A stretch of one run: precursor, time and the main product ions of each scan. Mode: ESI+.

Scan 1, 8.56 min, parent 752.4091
**ABUNDANT** 709.3827, 710.3889, 711.3826
**LESS ABUNDANT** 712.3818
**LOW ABUNDANCE** 88.0740, 265.0928, 295.1360, 353.1880, 379.1646, 495.2629, 693.3516, 709.2379, 713.3925, 733.4451

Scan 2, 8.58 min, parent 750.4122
**ABUNDANT** 709.3824, 710.3918, 711.3821
**LESS ABUNDANT** 439.1829, 712.3793, 750.4161
**LOW ABUNDANCE** 88.0739, 329.1469, 419.1899, 519.2575, 712.4354

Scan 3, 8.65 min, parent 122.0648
**ABUNDANT** 107.0389, 122.0658
**LESS ABUNDANT** 79.0159, 81.0298, 105.0110, 106.0312, 120.0492
**LOW ABUNDANCE** 80.0165, 95.0117

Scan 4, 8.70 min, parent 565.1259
**ABUNDANT** 565.1251
**LESS ABUNDANT** 436.9667
**LOW ABUNDANCE** 237.0947, 251.1119, 257.9750, 258.9821, 267.2489, 276.8925, 295.1314, 311.1305, 353.9161, 393.2057, 437.9696, 439.9666, 563.1178

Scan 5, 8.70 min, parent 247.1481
**ABUNDANT** 124.0554
**LESS ABUNDANT** 148.0589, 165.0852
**LOW ABUNDANCE** 125.0587, 132.1096

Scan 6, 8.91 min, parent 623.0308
**ABUNDANT** 455.9821, 540.0017, 558.0120, 623.0313
**LESS ABUNDANT** 104.9567, 254.9646, 331.9404, 393.9619, 413.9705, 415.9620, 457.9892, 475.9917, 477.9875, 541.0074
**LOW ABUNDANCE** 172.9545, 186.9734, 224.9588, 248.9610, 265.9273, 268.9682, 287.9349, 289.9467, 289.9936, 291.9284, 292.9058, 311.9358, 333.9371, 351.9469, 353.9435, 373.9503, 395.9713, 478.9806, 496.0016, 559.0340, 602.0217, 621.4213

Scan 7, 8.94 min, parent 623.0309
**ABUNDANT** 477.9842, 540.0042, 558.0151, 623.0316
**LESS ABUNDANT** 125.9588, 331.9461, 351.9457, 393.9600, 413.9694, 415.9633, 455.9798, 475.9867, 541.0034
**LOW ABUNDANCE** 287.9272, 289.9296, 290.9149, 291.9280, 309.9380, 311.9353, 336.9363, 353.9441, 411.9724, 457.9811, 476.9867, 495.9971, 602.0331

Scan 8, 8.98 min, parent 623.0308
**ABUNDANT** 540.0021, 623.0320
**LESS ABUNDANT** 331.9416, 393.9618, 413.9705, 415.9662, 455.9825, 475.9895, 477.9814, 541.0040, 558.0157
**LOW ABUNDANCE** 287.9359, 290.9119, 309.9406, 311.9338, 329.9437, 351.9460, 353.9437, 354.9331, 373.9556, 457.9778, 478.9837, 519.9975, 559.0143

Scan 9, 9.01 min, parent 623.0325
**ABUNDANT** 477.9837, 540.0024, 558.0151, 623.0312
**LESS ABUNDANT** 331.9407, 393.9633, 413.9682, 415.9683, 455.9800, 457.9720, 475.9883, 541.0045
**LOW ABUNDANCE** 125.9583, 204.9530, 246.9072, 247.9120, 287.9319, 289.9288, 291.9240, 292.9086, 311.9330, 329.9469, 332.9214, 351.9486, 353.9431, 373.9581, 395.9580, 476.9880, 478.9917

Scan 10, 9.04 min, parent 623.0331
**ABUNDANT** 540.0035, 623.0319
**LESS ABUNDANT** 331.9416, 351.9475, 393.9631, 413.9698, 415.9667, 455.9812, 475.9898, 477.9834, 541.0051, 558.0131
**LOW ABUNDANCE** 245.9182, 269.9173, 274.9173, 287.9337, 289.9281, 329.9469, 349.9546, 353.9427, 373.9520, 411.9677, 414.9695, 457.9809, 478.9824, 559.0175

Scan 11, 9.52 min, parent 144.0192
**ABUNDANT** 111.9898, 112.9964, 144.0178
**LESS ABUNDANT** 60.9447, 96.9732, 121.9895, 126.0066, 138.9872
**LOW ABUNDANCE** 72.8961, 80.0101, 98.9717, 104.9601, 114.9925, 116.9822, 120.9777, 130.9933

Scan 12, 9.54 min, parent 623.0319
**ABUNDANT** 477.9848, 540.0031, 623.0323
**LESS ABUNDANT** 331.9429, 351.9488, 393.9613, 413.9680, 415.9645, 455.9816, 475.9885, 541.0046, 558.0148
**LOW ABUNDANCE** 287.9320, 289.9283, 290.9143, 291.9218, 309.9409, 333.9370, 353.9469, 373.9551, 391.9662, 457.9774, 478.9835, 559.0196

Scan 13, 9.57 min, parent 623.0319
**ABUNDANT** 477.9840, 540.0035, 623.0316
**LESS ABUNDANT** 289.9277, 331.9423, 351.9483, 393.9617, 413.9678, 415.9641, 455.9814, 475.9873, 541.0068, 558.0139
**LOW ABUNDANCE** 125.9598, 204.9535, 269.9243, 287.9331, 291.9245, 311.9339, 329.9469, 333.9353, 353.9427, 373.9545, 457.9775, 478.9857, 559.0169

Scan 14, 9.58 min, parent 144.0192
**ABUNDANT** 111.9878, 112.9965
**LESS ABUNDANT** 96.9718, 121.9855, 126.0043, 138.9895, 144.0191
**LOW ABUNDANCE** 60.9457, 64.9959, 72.8971, 78.9595, 80.0124, 98.9671, 103.9724, 113.9994

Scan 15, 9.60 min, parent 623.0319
**ABUNDANT** 477.9845, 540.0034, 558.0156, 623.0322
**LESS ABUNDANT** 331.9420, 351.9498, 393.9612, 413.9700, 415.9649, 455.9811, 475.9883, 541.0060
**LOW ABUNDANCE** 269.9207, 287.9336, 289.9289, 329.9440, 333.9393, 353.9467, 373.9526, 391.9626, 457.9788, 478.9834

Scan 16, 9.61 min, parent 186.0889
**ABUNDANT** 120.9763, 138.9883, 181.0043
**LESS ABUNDANT** 96.9697, 100.9840, 102.9636, 140.9846, 144.9798, 145.9921, 162.9948, 164.0005, 186.0881
**LOW ABUNDANCE** 116.9393, 117.9454, 118.9426, 131.9516, 136.9225, 181.0399

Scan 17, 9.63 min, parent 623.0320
**ABUNDANT** 477.9848, 540.0047, 623.0319
**LESS ABUNDANT** 331.9420, 393.9616, 413.9698, 415.9637, 455.9831, 475.9889, 541.0072, 558.0144
**LOW ABUNDANCE** 245.9205, 247.9138, 269.9207, 274.9165, 287.9340, 289.9287, 309.9370, 329.9444, 333.9378, 351.9480, 353.9447, 373.9533, 395.9565, 411.9726, 457.9753, 478.9820, 559.0234

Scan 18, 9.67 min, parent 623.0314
**ABUNDANT** 477.9837, 540.0023, 623.0319
**LESS ABUNDANT** 331.9399, 351.9495, 393.9616, 413.9701, 415.9670, 455.9815, 475.9888, 558.0129
**LOW ABUNDANCE** 269.9207, 274.9142, 287.9320, 289.9286, 290.9110, 291.9272, 329.9462, 395.9549, 457.9780, 476.9944, 478.9846, 541.0052

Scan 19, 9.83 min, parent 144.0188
**ABUNDANT** 112.9958
**LESS ABUNDANT** 111.9887, 114.0001, 121.9879, 126.0054, 138.9879, 144.0191
**LOW ABUNDANCE** 72.8966, 78.9581, 96.9727, 120.9784

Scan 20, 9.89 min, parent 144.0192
**ABUNDANT** 112.9959, 144.0187
**LESS ABUNDANT** 62.8884, 111.9877, 113.9990, 121.9871, 126.0044
**LOW ABUNDANCE** 84.9738, 96.9698, 121.9335, 138.9872

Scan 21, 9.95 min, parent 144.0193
**ABUNDANT** 112.9964
**LESS ABUNDANT** 111.9876, 126.0090, 144.0193
**LOW ABUNDANCE** 60.9429, 70.9545, 96.9738, 98.9668, 98.9925, 113.9848, 113.9999, 114.9928, 121.9334, 121.9869, 140.9850

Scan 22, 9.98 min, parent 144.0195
**ABUNDANT** 112.9967
**LESS ABUNDANT** 96.9719, 111.9887, 126.0052, 144.0198
**LOW ABUNDANCE** 70.9536, 80.0114, 108.9239, 121.9867

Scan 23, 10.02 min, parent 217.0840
**ABUNDANT** 150.9404
**LESS ABUNDANT** 72.8969, 90.9106, 132.9276, 168.9536
**LOW ABUNDANCE** 100.9073, 108.9244, 133.9352, 142.9231, 151.9427, 155.9500, 167.9486, 173.9614, 192.9540, 217.0831

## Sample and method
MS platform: impact HD
Sample: extract: methanol; C18 solid phase extraction; run type: medium control; material: culture supernatant (exometabolome)
Dataset: Pseudo-nitzschia multistriata
